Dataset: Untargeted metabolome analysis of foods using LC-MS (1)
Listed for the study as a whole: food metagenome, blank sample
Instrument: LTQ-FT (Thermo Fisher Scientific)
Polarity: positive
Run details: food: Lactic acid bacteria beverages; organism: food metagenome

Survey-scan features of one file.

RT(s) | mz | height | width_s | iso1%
4143 | 610.565 | 4.7e3 | 41 | -
4143 | 329.232 | 3.6e3 | 72 | -
4143 | 415.231 | 3.5e3 | 23 | -
4143 | 441.270 | 3.4e3 | 85 | -
4150 | 1104.777 | 3.9e3 | 14 | -
4150 | 406.262 | 3.7e3 | 14 | -
4152 | 436.272 | 3.4e3 | 12 | -
4154 | 1120.605 | 4.9e3 | 20 | -
4154 | 353.228 | 3.2e3 | 16 | -
4157 | 959.677 | 5.4e3 | 63 | -
4157 | 406.254 | 3.3e3 | 20 | -
4157 | 966.116 | 3.3e3 | 20 | -
4159 | 408.277 | 2.2e4 | 332 | -
4159 | 362.254 | 5.8e3 | 200 | -
4159 | 361.278 | 4.1e3 | 118 | -
4159 | 382.280 | 3.9e3 | 22 | -
4159 | 518.834 | 3.4e3 | 13 | -
4159 | 332.206 | 3.1e3 | 15 | -
4162 | 411.200 | 3.4e3 | 47 | -
4162 | 417.189 | 3.3e3 | 18 | -
4164 | 426.288 | 1.6e4 | 418 | -
4167 | 341.194 | 3.3e3 | 68 | -
4167 | 461.197 | 3.1e3 | 15 | -
4170 | 447.215 | 4.7e3 | 103 | -
4170 | 342.251 | 3.6e3 | 67 | -
4172 | 422.293 | 9.5e3 | 245 | -
4172 | 336.237 | 4.3e3 | 20 | -
4172 | 847.051 | 3.8e3 | 12 | -
4172 | 336.202 | 3.1e3 | 23 | -
4172 | 414.237 | 3.0e3 | 15 | -
4174 | 374.259 | 4.2e3 | 67 | -
4174 | 472.256 | 2.9e3 | 44 | -
4179 | 613.794 | 8.5e3 | 34 | -
4179 | 560.319 | 6.2e3 | 132 | -
4179 | 371.222 | 3.7e3 | 36 | -
4179 | 389.236 | 3.4e3 | 38 | -
4181 | 344.243 | 3.1e3 | 74 | -
4183 | 369.221 | 7.2e3 | 83 | -
4183 | 444.298 | 3.7e3 | 70 | -
4186 | 612.644 | 6.2e3 | 15 | -
